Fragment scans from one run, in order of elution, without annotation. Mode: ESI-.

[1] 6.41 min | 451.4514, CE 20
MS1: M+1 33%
433.4440:12 451.4532:999

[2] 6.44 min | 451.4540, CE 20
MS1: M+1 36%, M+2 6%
451.4518:999

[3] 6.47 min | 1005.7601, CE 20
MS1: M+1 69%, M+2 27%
157.0170:11 255.2331:341 256.2364:52 279.2378:56 487.2856:24 743.5314:20 749.5104:78 750.5257:51 767.5505:18 768.4809:17 1005.7592:999

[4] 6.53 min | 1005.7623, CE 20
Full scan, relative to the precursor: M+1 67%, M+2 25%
113.0274:18 157.0142:14 255.2319:282 256.2359:33 257.2424:10 279.2306:61 281.2149:20 487.2918:16 720.4304:9 738.3735:10 744.5345:13 749.5214:91 750.5306:53 750.7291:15 768.5306:23 1005.7587:999

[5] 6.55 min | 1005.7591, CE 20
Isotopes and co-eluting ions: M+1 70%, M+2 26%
255.2318:208 256.2394:50 279.2352:50 280.2372:16 408.2826:14 469.4374:22 487.3039:13 538.5552:7 555.2161:7 667.4830:16 743.5185:15 744.5484:7 749.5004:41 750.5518:28 767.5332:17 768.5300:7 768.5785:7 1005.7560:999

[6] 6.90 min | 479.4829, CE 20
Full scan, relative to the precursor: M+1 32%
472.1548:14 479.4830:999

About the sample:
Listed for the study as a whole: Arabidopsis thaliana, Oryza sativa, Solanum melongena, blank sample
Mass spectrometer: Waters XEVO-G2QTOF
Title: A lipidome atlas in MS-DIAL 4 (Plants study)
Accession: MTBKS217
